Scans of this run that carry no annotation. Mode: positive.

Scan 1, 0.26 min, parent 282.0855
86.059|383
87.044|732
104.070|999
106.050|134
143.017|161
155.016|124
173.028|207
192.053|89
194.072|95
223.059|103

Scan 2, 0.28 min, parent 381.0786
129.016|423
139.000|307
147.027|173
157.013|199
175.021|167
200.041|139
201.051|155
203.050|999
204.052|61
381.078|157

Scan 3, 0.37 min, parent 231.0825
70.066|115
86.060|72
96.079|57
114.054|100
116.068|86
124.075|60
142.084|999
143.090|99
170.085|61
229.152|706

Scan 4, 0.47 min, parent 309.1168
85.028|390
97.028|71
129.053|248
136.060|564
147.063|135
148.060|385
204.122|83
222.133|999
223.137|132
263.163|79

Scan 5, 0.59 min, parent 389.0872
128.049|31
146.059|999
147.061|95
158.994|16
190.048|82
203.050|59
208.057|20
230.041|264
231.044|15
262.038|25

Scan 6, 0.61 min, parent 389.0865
128.053|34
146.059|999
147.062|94
148.038|33
190.047|99
203.057|36
230.042|297
262.038|45

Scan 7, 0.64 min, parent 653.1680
153.017|48
277.029|68
471.148|216
472.156|55
491.116|442
492.115|106
493.121|49
653.169|999

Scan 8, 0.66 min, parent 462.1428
119.049|76
122.026|60
147.043|436
148.044|46
179.069|999
180.073|122
211.039|304
212.038|67
283.079|110
300.091|56

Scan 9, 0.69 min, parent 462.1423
119.050|58
147.043|483
148.043|44
169.029|38
179.068|999
180.071|120
211.041|256
212.045|103
283.076|118
300.087|63

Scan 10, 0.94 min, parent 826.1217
146.058|15
188.069|252
189.072|31
203.051|62
205.096|136
206.101|16
622.029|999
623.032|147
624.032|22
644.011|23

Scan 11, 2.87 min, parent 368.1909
136.062|169
148.060|40
204.123|85
222.133|999
223.137|179
368.191|67

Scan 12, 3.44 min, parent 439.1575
228.067|14
307.113|17
437.237|19
439.157|999

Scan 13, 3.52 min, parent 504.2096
121.029|162
222.133|999
223.137|54
504.206|105

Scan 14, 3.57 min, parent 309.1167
71.013|72
71.050|113
85.028|999
97.027|100
101.056|117
109.027|93
111.043|101
127.037|107
129.053|431
147.065|182

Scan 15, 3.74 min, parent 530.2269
136.061|74
137.059|52
147.043|672
148.053|77
163.035|64
204.123|78
222.133|999
223.138|124
384.188|96
530.221|108

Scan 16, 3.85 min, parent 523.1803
103.052|78
107.045|37
131.049|303
137.058|185
163.073|999
164.081|294
195.063|121
221.078|139
311.089|54
313.107|173

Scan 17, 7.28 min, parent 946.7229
189.163|308
203.178|179
205.157|999
207.172|260
249.184|203
409.345|947
410.350|290
427.356|286
437.341|464
455.352|251

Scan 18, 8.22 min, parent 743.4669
148.997|232
184.073|999
185.076|97
595.475|75
596.474|65
599.503|315
600.508|238
617.456|334
618.463|115
743.460|270

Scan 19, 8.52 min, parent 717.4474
109.100|112
135.115|157
184.071|144
261.221|187
335.258|172
573.487|173
595.474|999
596.477|235
597.489|116
619.464|140

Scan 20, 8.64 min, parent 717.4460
184.071|136
261.220|210
335.257|185
573.488|233
574.492|117
595.473|999
596.479|184
597.495|129
617.458|125
717.453|126

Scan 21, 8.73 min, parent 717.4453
135.113|162
184.072|173
261.220|139
335.261|197
573.490|170
595.473|999
596.477|188
597.484|135
619.472|185
717.452|125

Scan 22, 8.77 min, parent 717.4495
135.116|190
261.223|156
335.257|181
573.489|230
595.475|999
596.476|263
597.486|113
619.470|231
715.438|128
717.442|114

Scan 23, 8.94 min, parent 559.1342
223.063|83
224.062|71
225.044|61
226.054|39
287.004|49
299.074|46
301.055|81
357.066|149
373.092|45
559.133|999

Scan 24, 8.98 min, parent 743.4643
148.996|203
184.072|999
185.075|47
306.279|58
595.474|58
599.502|49
617.457|126
618.456|78
741.440|42
743.464|144

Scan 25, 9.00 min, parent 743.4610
148.996|171
184.072|999
185.076|58
306.279|56
595.469|37
603.533|67
617.455|102
618.458|50
741.453|35
743.464|107

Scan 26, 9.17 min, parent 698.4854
121.100|116
261.221|228
263.236|123
571.474|326
572.470|112
597.492|231
598.489|155
599.507|999
600.506|368
601.511|166

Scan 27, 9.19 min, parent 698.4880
135.116|163
261.222|278
337.271|142
571.475|454
572.482|167
597.487|285
598.493|144
599.503|999
600.508|415
601.515|215

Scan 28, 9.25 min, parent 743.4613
148.996|222
184.072|999
306.281|79
597.490|56
599.502|41
603.532|99
617.451|102
619.469|79
741.447|73
743.463|80

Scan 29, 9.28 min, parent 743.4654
148.995|356
184.072|999
306.278|72
597.487|116
603.534|97
617.453|100
619.469|132
620.474|74
741.448|83
743.466|102

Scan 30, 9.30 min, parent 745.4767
148.996|302
184.072|999
185.077|80
597.486|71
603.532|68
617.453|97
619.471|162
620.467|89
743.459|87
745.478|176

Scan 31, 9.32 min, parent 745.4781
148.996|345
184.072|999
465.237|46
597.487|74
603.533|55
617.452|68
619.471|185
620.472|107
743.461|88
745.478|186

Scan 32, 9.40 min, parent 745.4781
148.996|618
184.072|999
597.489|142
598.491|81
603.532|57
617.454|78
619.470|374
620.474|225
743.466|89
745.478|400

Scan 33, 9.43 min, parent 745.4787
148.996|789
184.072|999
185.074|75
465.238|71
597.488|237
598.487|75
619.470|419
620.473|170
743.463|87
745.477|497

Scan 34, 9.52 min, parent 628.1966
223.063|631
225.041|307
285.008|478
299.061|547
300.062|173
355.070|999
356.069|421
357.066|260
359.027|232
371.103|287

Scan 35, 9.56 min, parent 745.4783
148.996|999
167.006|70
184.072|839
465.237|130
467.251|89
597.489|316
598.492|144
619.470|652
620.474|341
745.479|831

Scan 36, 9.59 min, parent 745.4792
148.996|999
167.006|55
184.072|569
465.239|85
467.253|69
597.488|268
598.493|123
619.470|605
620.474|281
745.478|699

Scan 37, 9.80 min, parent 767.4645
184.072|999
185.074|36
195.001|26
323.194|84
325.207|35
465.237|35
467.251|23
625.525|41
765.435|26
767.461|511

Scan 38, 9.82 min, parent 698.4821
149.132|129
261.220|226
335.254|145
339.291|149
571.474|427
572.476|110
597.489|219
599.502|999
600.505|291
601.514|112

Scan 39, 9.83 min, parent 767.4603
184.072|999
185.075|34
323.197|32
325.211|41
465.236|25
487.220|46
489.233|49
625.510|23
765.477|23
767.460|513

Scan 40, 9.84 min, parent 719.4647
121.100|84
135.115|60
183.040|78
261.220|85
335.257|89
337.272|103
575.503|84
595.472|70
597.488|999
598.492|218

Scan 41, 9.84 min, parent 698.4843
121.099|129
135.116|123
261.219|273
339.291|106
571.475|405
572.474|121
597.491|138
599.504|999
600.503|474
601.509|154

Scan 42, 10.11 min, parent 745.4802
148.996|999
167.007|80
184.072|431
465.238|81
573.489|176
597.488|286
598.491|139
619.471|715
620.473|301
745.478|724

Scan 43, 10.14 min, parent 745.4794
148.996|999
184.072|426
465.236|89
573.490|229
574.491|105
597.488|266
598.490|130
619.470|651
620.474|343
745.478|770

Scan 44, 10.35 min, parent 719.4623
95.087|79
183.040|83
261.220|109
335.259|84
337.273|76
595.474|223
597.488|999
598.490|191
599.504|77
621.485|79

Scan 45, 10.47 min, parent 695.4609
573.488|999
574.491|174
575.503|200
595.474|219
597.487|258
598.488|135
599.506|236
601.514|102
693.448|107
695.465|155

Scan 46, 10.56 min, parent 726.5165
148.996|153
183.042|134
263.236|130
337.272|202
597.488|615
598.491|292
599.503|999
600.506|402
601.509|113
723.486|145

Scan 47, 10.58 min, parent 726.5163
148.995|190
183.040|137
263.236|156
337.272|179
597.487|522
598.492|224
599.503|999
600.508|411
601.508|93
723.484|145

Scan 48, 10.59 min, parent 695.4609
95.086|42
183.041|81
239.235|63
261.220|88
313.273|102
335.256|51
573.488|999
574.491|196
595.471|61
597.486|52

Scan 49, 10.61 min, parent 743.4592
148.996|999
184.072|249
465.237|150
467.249|153
559.472|176
597.493|228
599.505|536
619.470|373
621.481|433
743.461|860

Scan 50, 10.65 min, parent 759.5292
121.100|35
183.040|67
184.072|119
239.236|36
261.219|28
313.272|50
335.260|29
573.488|999
574.491|389
575.495|80

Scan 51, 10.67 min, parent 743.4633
148.996|999
184.071|193
465.238|150
559.475|129
597.491|241
599.502|499
600.511|168
619.472|249
621.484|383
743.461|903

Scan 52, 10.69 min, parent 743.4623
148.995|821
184.073|230
465.237|130
467.253|139
597.488|233
599.504|575
600.509|253
619.466|221
621.485|497
743.462|999

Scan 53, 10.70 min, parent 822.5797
124.086|683
125.081|194
126.066|77
184.073|55
239.236|51
443.253|138
529.170|54
573.488|999
574.493|402
575.493|69

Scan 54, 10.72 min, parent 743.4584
148.996|767
184.072|184
465.235|121
573.488|107
597.483|197
599.503|485
600.504|186
619.469|208
621.486|479
743.461|999

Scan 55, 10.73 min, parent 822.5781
123.091|78
124.086|888
125.081|352
126.067|96
183.041|86
239.234|80
443.252|109
573.488|999
574.491|377
575.495|77

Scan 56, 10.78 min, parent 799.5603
101.070|999
184.073|155
337.270|380
338.278|126
521.309|807
522.306|225
573.491|230
574.485|135
743.463|272
744.466|110

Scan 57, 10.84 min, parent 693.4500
107.084|99
183.041|129
239.238|110
261.221|186
313.272|201
335.260|192
573.488|999
575.499|145
595.473|169
597.484|228

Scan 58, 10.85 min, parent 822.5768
101.072|48
123.091|85
124.086|740
125.081|226
126.066|120
239.237|49
443.251|83
573.489|999
574.492|321
575.492|76

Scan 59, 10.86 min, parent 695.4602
95.084|33
135.115|34
183.041|72
239.235|57
261.220|73
313.273|106
317.246|32
335.257|53
573.488|999
574.491|165

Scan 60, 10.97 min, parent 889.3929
148.996|400
573.488|187
574.493|88
595.469|389
596.475|161
721.478|999
722.482|408
723.491|116
743.462|107
744.461|51

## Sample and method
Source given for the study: food metagenome
Acquired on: maXis
Material: pomegranate
Method: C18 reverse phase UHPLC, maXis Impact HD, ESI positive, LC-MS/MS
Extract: ethanol-water (19:1)
Food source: plant
Study: GFOP - Food - Italy - Italy plate1
Keywords: food, Italy
